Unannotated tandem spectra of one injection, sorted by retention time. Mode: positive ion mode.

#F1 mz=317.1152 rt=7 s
mz,intensity
59.0630,2
88.1135,2
95.0828,2
98.9752,5
128.9525,2
154.9300,2
196.9206,2
214.9494,2
256.8845,4
256.9648,51
257.0334,2
257.2487,2
257.9622,3
258.2512,2
274.9792,4
282.2495,5
298.8912,3
298.9534,2
299.2021,3
300.2126,2
300.2585,3
317.1139,100

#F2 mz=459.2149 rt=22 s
mz,intensity
180.0739,4
190.0594,4
191.0653,2
193.0586,3
206.0777,2
207.0852,100
225.0963,21
235.0903,4
431.1943,52

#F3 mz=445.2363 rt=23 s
mz,intensity
112.8947,18
114.8930,29
116.8898,17
136.9376,25
166.9507,79
207.0953,21
220.9437,9
234.9139,14
249.0313,15
264.9278,13
265.0344,10
265.0531,13
270.8275,17
280.8935,22
294.8729,14
346.9293,100
346.9750,11
347.1577,12
362.9537,12
384.9820,21
406.9554,19
427.2761,11

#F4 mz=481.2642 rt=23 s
mz,intensity
136.9396,100
202.9690,7
218.9429,78
234.9170,24
284.9712,8
300.9465,77
316.9204,89
382.9483,18
398.9240,13
444.9111,3

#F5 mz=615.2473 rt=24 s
mz,intensity
112.8933,12
136.9397,19
138.9375,9
218.9395,8
234.9150,11
236.9163,16
292.8750,18
294.8735,12
315.1401,16
316.9234,12
318.9227,15
334.8923,12
336.8896,8
416.8878,10
418.8974,13
434.8270,8
514.8657,8
516.6608,7
516.8667,30
524.1992,14
597.2314,21
615.2462,100

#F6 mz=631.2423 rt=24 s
mz,intensity
112.8947,18
114.8927,11
136.9412,26
218.9442,14
234.9154,17
236.9149,12
270.8308,14
292.8750,36
294.8738,35
299.1384,38
316.9214,16
332.8922,14
334.8933,16
450.8099,17
466.9462,16
532.8096,30
532.8432,12
532.9261,12
532.9761,20
533.0742,14
548.7787,17
631.2366,100

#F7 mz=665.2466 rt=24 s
mz,intensity
112.8947,12
136.9394,16
218.9441,18
234.9174,21
292.8770,29
294.8714,14
300.9439,12
310.8470,11
315.0986,10
315.1363,11
316.9217,22
332.8988,16
442.7374,10
468.7748,18
506.9586,9
566.7690,12
566.9180,18
567.1252,11
567.2098,9
567.3080,15
594.8912,11
665.2496,100

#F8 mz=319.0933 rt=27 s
mz,intensity
94.9295,10
122.9228,3
136.9394,78
138.9382,100
160.9013,5
176.8777,4
218.9439,25
220.9003,6
220.9415,54
221.0351,3
234.9170,10
236.9143,34
274.9120,15

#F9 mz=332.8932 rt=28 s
mz,intensity
136.9398,100
234.9171,87
251.1010,3
332.8946,39

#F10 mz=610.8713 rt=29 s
mz,intensity
112.8966,7
114.8921,6
136.9401,39
176.8754,12
218.9436,28
234.9171,79
267.0769,14
283.0499,52
285.0483,17
316.9205,83
332.8955,66
414.8993,66
415.0386,5
425.1352,17
426.1379,10
438.9804,8
447.0509,21
512.8773,100
513.0422,14
529.0575,7
551.1100,7
566.9105,5

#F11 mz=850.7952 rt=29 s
mz,intensity
176.8751,19
292.8795,19
316.9180,14
392.9031,18
425.1270,15
426.1514,24
465.0199,22
490.8757,16
529.1208,19
551.4892,16
556.8720,21
572.8097,41
577.5212,19
670.8177,31
752.7734,22
752.8392,19
752.8497,33
752.8845,18
790.6752,33
790.7795,67
791.0311,34
850.7907,100

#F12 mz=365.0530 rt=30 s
mz,intensity
136.9388,3
245.0885,2
267.0744,11
267.1046,2
283.0480,100
283.1015,4
305.1052,3
305.1230,3
365.0533,36

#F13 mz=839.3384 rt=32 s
mz,intensity
425.1354,51
453.1661,100
839.3395,13

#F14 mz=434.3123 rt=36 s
mz,intensity
69.0338,2
107.0848,4
119.0848,45
120.0882,30
121.0911,8
135.0797,19
136.0828,13
137.0853,5
281.1378,3
282.1409,7
283.1438,9
399.2066,3
416.2175,5
417.2174,100
434.3112,6

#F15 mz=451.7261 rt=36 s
mz,intensity
105.0727,12
207.1756,11
341.2815,33
354.0969,30
397.3178,39
398.3200,31
415.2769,40
415.3115,100
416.3035,60
417.2682,24
433.3040,41
433.3369,98
434.3104,65
434.3270,41

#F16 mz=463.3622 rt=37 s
mz,intensity
88.1124,17
136.9366,1
177.1294,1
223.1548,1
342.0190,1
376.2535,2
399.3319,1
403.2265,1
427.3292,1
428.2887,1
445.3267,2
446.2924,2
454.8237,1
463.3635,100

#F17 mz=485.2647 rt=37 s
mz,intensity
71.0612,34
119.0817,1
133.0869,1
177.1134,1
283.1751,1
284.1669,1
284.1825,1
425.1189,3
425.1379,3
431.3421,2
450.3427,1
467.3604,1
467.3816,1
468.3633,2
485.2657,100

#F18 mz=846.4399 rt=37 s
mz,intensity
119.0846,11
135.0793,4
281.1378,9
295.1165,3
397.2011,3
415.2107,100
432.2375,48
846.4434,20

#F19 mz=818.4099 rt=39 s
mz,intensity
119.0855,9
135.0806,2
281.1373,5
387.1832,29
404.2065,15
415.2121,100
432.2377,58
818.4111,45

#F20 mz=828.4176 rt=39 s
mz,intensity
414.2151,100
828.4261,18

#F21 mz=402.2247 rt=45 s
mz,intensity
88.1087,5
105.0667,6
119.0842,53
133.0675,13
135.0825,12
143.0925,6
156.0900,10
161.1330,5
171.1157,29
189.1273,7
199.1030,5
251.1296,30
321.1953,9
342.1917,10
349.2629,9
353.2338,5
367.1855,15
367.2008,5
367.2790,20
385.1994,100
385.2644,8
385.3018,6

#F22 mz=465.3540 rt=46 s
mz,intensity
119.0490,4
165.0319,5
301.1467,4
315.2454,8
354.1820,5
354.1992,4
383.3470,9
385.3115,4
387.3366,4
392.1232,6
392.1595,7
401.3420,12
405.2344,7
405.3369,4
411.3249,23
419.3561,6
429.3358,37
430.3316,11
447.3474,42
448.1709,10
448.2095,100
465.3578,77

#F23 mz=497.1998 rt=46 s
mz,intensity
83.0606,1
111.0913,2
136.9428,2
143.0128,2
155.0157,2
219.0834,1
229.0526,16
231.0826,2
363.1302,17
364.0247,1
437.1926,58
437.2403,1
438.1908,3
438.2173,2
439.1913,4
480.1868,2
497.1971,100

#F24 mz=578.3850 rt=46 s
mz,intensity
171.1008,3
229.1423,5
257.1732,3
287.1855,9
315.2155,12
399.2359,2
457.2773,6
485.3103,16
543.3521,100
561.3629,4
578.3860,52

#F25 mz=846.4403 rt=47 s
mz,intensity
119.0852,9
135.0797,2
281.1380,7
415.2108,100
432.2375,29
846.4422,17

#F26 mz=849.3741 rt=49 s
mz,intensity
119.0853,2
415.2115,8
416.2160,17
417.2189,16
418.2218,7
432.2403,3
433.2434,5
434.2470,5
435.1603,100
435.2453,4
437.1945,25
453.1677,15
849.3812,44

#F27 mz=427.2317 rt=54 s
mz,intensity
59.0624,21
88.1156,1
119.0860,3
133.0855,1
159.0801,1
185.1181,1
284.1737,1
315.2508,1
363.3254,3
373.3089,2
391.3232,3
391.3508,1
392.2973,1
409.2867,1
409.3107,1
409.3318,2
410.3187,6
410.3937,1
427.2356,100

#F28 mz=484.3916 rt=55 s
mz,intensity
88.1129,86
149.1298,3
189.1654,2
217.1924,3
273.2539,3
277.2164,3
279.2296,3
291.2372,3
301.2534,2
331.2712,2
333.2827,3
385.3490,5
387.3338,3
389.3396,16
395.3246,5
403.3559,46
413.3415,56
421.3643,3
431.3528,89
449.3622,81
467.3729,100
484.3906,55

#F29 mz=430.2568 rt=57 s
mz,intensity
88.1122,91
115.0765,14
119.0872,19
120.0884,6
133.0638,57
133.1003,9
151.0889,11
207.0890,6
251.1292,25
257.1669,8
263.1284,24
279.1253,38
279.1426,6
281.2546,6
349.3105,7
377.2586,8
377.3083,15
395.1819,12
395.2704,7
395.3129,15
413.1942,100
413.2883,10

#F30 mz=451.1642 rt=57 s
mz,intensity
117.0091,1
119.0846,5
120.0892,3
135.0782,1
165.0345,2
175.0161,4
231.0770,2
275.0654,2
313.1171,1
321.0305,2
331.1330,13
339.0375,2
377.0832,3
377.0990,4
387.1927,6
395.1049,23
415.3408,2
416.2730,1
433.1548,5
433.3571,2
434.1816,19
451.1613,100

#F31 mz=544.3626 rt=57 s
mz,intensity
88.1124,16
129.0990,1
184.0752,1
185.0794,1
186.0829,1
230.2382,1
239.1597,1
263.1211,1
267.2121,1
457.2722,1
484.1884,1
503.3148,1
527.4052,1
542.6396,1
544.3610,100

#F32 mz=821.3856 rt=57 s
mz,intensity
159.1353,4
407.1343,3
407.1826,73
423.1541,11
435.1571,2
437.1915,100
453.1639,40
479.2431,16
539.2411,2
717.3165,2
785.4174,2
812.9786,9
821.3925,63

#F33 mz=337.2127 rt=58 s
mz,intensity
59.0632,61
133.0652,6
157.1017,1
159.1156,2
187.1062,2
201.0434,2
254.0679,2
279.0924,6
319.2410,1
319.2685,3
337.2151,100

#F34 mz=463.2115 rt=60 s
mz,intensity
59.0623,15
223.1777,2
247.1593,1
301.1385,2
303.2331,1
342.0184,2
365.1358,3
381.1114,12
399.3141,2
399.3373,3
403.1364,1
403.1930,2
403.2130,2
422.1672,3
422.1892,6
427.3222,6
433.1964,2
445.3267,13
446.1128,5
446.2686,2
446.3428,1
463.2104,100

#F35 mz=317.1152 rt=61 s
mz,intensity
84.0932,1
97.0994,1
98.9747,1
111.1157,1
112.1226,1
137.0947,1
138.1340,1
147.1151,1
180.1434,1
239.1308,1
246.2270,2
254.2524,1
254.2635,1
256.9649,5
264.2394,1
264.2478,3
281.2536,4
282.2516,22
299.2660,1
300.1305,1
300.2630,13
317.1155,100

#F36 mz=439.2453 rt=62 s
mz,intensity
111.0425,4
113.0535,3
119.0857,79
133.0669,10
151.0757,3
155.1133,3
199.1155,2
261.1138,58
291.2371,4
305.1801,8
319.1506,5
338.2076,6
375.3305,3
379.1725,2
385.3199,3
386.2722,2
386.3091,2
386.3346,3
403.3302,4
403.3628,7
421.3276,8
439.2457,100

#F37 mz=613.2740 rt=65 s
mz,intensity
274.2704,4
275.2787,3
301.1394,17
335.1245,100
335.2203,3
335.2559,3
540.1306,3
553.3104,5
596.1569,4
613.2764,26

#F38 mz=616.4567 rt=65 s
mz,intensity
133.0844,2
177.1140,2
274.2754,4
337.1183,2
459.2721,4
498.1427,5
556.2610,5
557.1610,39
581.4147,2
599.4441,10
614.2090,3
616.4589,100

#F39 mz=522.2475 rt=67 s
mz,intensity
59.0645,10
105.0673,16
125.0028,7
184.0717,100
185.0764,54
186.0794,36
265.1019,23
337.0174,9
348.2906,14
385.1656,13
393.0846,15
449.1364,30
479.2076,8
487.3575,12
504.3502,17
504.4472,7
505.2178,89
505.2343,39
505.3144,7
505.3389,22
505.4131,11
513.8708,8

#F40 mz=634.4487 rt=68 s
mz,intensity
171.1018,4
257.1724,9
343.2469,23
427.2709,6
513.3409,45
599.4121,87
617.1696,6
617.4269,31
634.4429,100

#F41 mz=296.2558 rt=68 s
mz,intensity
57.0730,2
121.0286,3
149.0234,100
205.0858,17
279.1577,24
296.2576,16

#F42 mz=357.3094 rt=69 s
mz,intensity
59.0644,70
88.1106,10
119.0919,8
130.0769,4
133.0984,4
135.1129,3
151.1158,9
171.1185,3
172.1318,3
227.0382,7
228.0506,11
280.2131,6
284.1176,25
297.2036,4
315.1425,13
316.2006,7
340.1679,48
340.2215,14
340.2684,21
340.2944,25
340.3502,10
357.3076,100

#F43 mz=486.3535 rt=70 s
mz,intensity
71.0624,3
88.1129,28
119.0872,2
201.1708,2
291.2360,3
307.2500,2
387.3548,3
391.3425,3
391.3648,4
397.3529,6
399.2456,4
405.3720,12
415.3563,30
423.3326,4
423.3806,3
433.3648,30
451.2254,3
451.3281,3
451.3782,20
469.2876,14
469.3814,24
486.3568,100

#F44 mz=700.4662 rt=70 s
mz,intensity
133.0862,6
177.1141,14
221.1372,8
274.2710,22
360.0623,8
421.2163,8
421.2315,18
422.2525,11
523.1364,21
537.1671,9
537.1902,12
537.2128,9
549.2526,9
596.1829,10
602.5148,13
640.1495,23
640.2727,100
640.3119,13
659.2737,10
665.4362,7
682.2951,10
691.9555,28

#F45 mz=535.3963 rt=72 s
mz,intensity
339.2477,15
363.2980,2
379.2779,1
391.2799,2
401.3508,1
404.2752,1
414.9661,2
417.1007,2
464.3675,1
471.3702,2
475.1623,1
476.2450,1
481.3624,1
482.3831,3
499.3601,1
499.3796,1
499.3896,1
500.3783,8
517.3927,4
518.3808,5
518.4100,1
535.3975,100

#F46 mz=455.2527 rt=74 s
mz,intensity
59.0621,43
119.0856,10
228.2319,10
245.2256,3
283.1627,1
319.2691,3
337.2194,3
377.3452,6
391.3270,2
391.3569,5
395.1087,1
395.1522,2
395.3471,9
397.3197,2
401.3402,11
419.3266,3
419.3526,11
437.3724,5
438.3016,2
438.3379,4
453.7159,1
455.2528,100

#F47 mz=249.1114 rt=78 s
mz,intensity
69.0364,4
77.0398,4
79.0571,4
105.0704,18
133.0637,100
151.0774,5
193.1237,5
231.0988,3
234.1405,4
249.1117,39

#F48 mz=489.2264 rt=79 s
mz,intensity
59.0619,21
119.0858,3
120.0893,3
133.0644,2
135.0798,2
136.0842,1
171.1012,1
257.1726,3
258.1712,2
416.2088,4
431.1855,2
436.3562,2
436.3844,2
471.2939,4
471.3399,3
472.2976,60
489.2269,100

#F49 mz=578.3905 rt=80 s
mz,intensity
104.1072,2
184.0734,10
502.3284,6
520.3408,100
578.3944,17

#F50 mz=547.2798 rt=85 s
mz,intensity
59.0631,11
104.1061,2
119.0853,3
124.9991,2
133.0851,2
184.0730,39
185.0765,9
247.2076,1
291.2342,1
292.2353,4
403.2311,3
404.2389,4
529.3470,11
530.2656,2
530.3781,31
545.5333,2
547.2794,100

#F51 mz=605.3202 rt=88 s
mz,intensity
59.0626,5
184.0735,2
261.0433,1
317.1798,4
377.1265,2
520.3331,1
529.3525,1
545.3144,7
545.3829,2
546.3510,3
547.3590,18
587.3627,1
587.4265,1
588.4200,1
605.3193,100

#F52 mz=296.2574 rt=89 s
mz,intensity
121.0283,3
149.0229,100
205.0848,20
279.1589,20
296.2580,5

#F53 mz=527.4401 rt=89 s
mz,intensity
59.0627,18
219.1727,1
386.2801,1
426.1544,1
468.2718,1
486.2951,1
491.3229,1
492.3675,1
509.2862,1
510.3925,2
527.4376,100

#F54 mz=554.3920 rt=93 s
mz,intensity
104.1069,2
184.0729,13
478.3279,8
496.3394,100
554.3939,14

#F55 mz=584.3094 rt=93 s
mz,intensity
86.0973,1
104.1063,3
184.0716,2
251.2048,1
421.2122,1
421.2325,3
479.3421,1
496.3382,4
497.3454,14
503.4066,1
524.3153,1
524.3340,2
525.2404,16
531.4278,1
549.3829,1
549.4384,2
549.4548,3
549.4932,1
566.3651,1
566.4313,1
567.4622,3
584.3116,100

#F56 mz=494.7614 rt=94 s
mz,intensity
184.0708,100
280.2319,8
379.1031,10
413.7228,40
416.3552,30
434.3767,31
435.1572,21
440.3605,78
441.3744,78
458.3499,42
458.3845,32
459.4036,32
476.3051,22
476.3498,32
476.3821,81
477.3314,54
477.3699,33
478.2137,22

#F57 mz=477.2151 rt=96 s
mz,intensity
117.0097,3
147.0172,3
165.0306,10
183.0401,19
229.0005,43
379.1104,17
431.3788,4
434.2355,4
435.1700,100
441.3706,6
459.3755,2
459.4047,2
477.2155,72

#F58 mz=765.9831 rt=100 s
mz,intensity
104.1074,2
459.2464,17
518.3202,100
519.3192,2
765.9880,31

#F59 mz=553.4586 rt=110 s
mz,intensity
59.0626,15
88.1200,3
175.1450,2
433.1148,3
475.3683,2
482.3623,3
491.3124,3
493.1740,3
493.3210,5
493.3417,4
497.0778,2
497.0951,2
500.4030,2
510.2816,3
517.4629,11
518.4141,5
518.4442,5
535.4076,1
536.3241,2
536.4103,1
536.4319,5
553.4570,100

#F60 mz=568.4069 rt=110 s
mz,intensity
184.0725,24
492.3454,2
510.3562,100
568.4109,19

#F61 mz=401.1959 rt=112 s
mz,intensity
59.0619,3
95.0902,1
281.1741,4
319.1957,18
341.0856,1
341.1021,3
341.1833,16
341.2081,3
343.1911,1
359.1722,1
360.2189,2
365.3117,1
384.2359,1
401.1981,100

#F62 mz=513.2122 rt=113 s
mz,intensity
184.0717,4
185.0768,2
250.9845,2
457.1514,100
478.4004,3
495.3549,3
496.4061,5
513.2121,57

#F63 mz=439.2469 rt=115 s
mz,intensity
135.0808,4
207.1021,3
263.1300,2
319.1937,100
320.2005,4
337.2057,3
379.2171,20
422.3597,3
439.2495,33

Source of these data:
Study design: Plasma from bariatric weight loss clinic patients with different glycemic status (normoglycemic, pre-diabetic, diabetic) and with or without neuropathy was profiled by untargeted metabolomics. The design allows comparing glycemic groups and neuropathy status.
Sample: method: reversed-phase LC-MS positive mode QTOF; run type: pooled QC
Data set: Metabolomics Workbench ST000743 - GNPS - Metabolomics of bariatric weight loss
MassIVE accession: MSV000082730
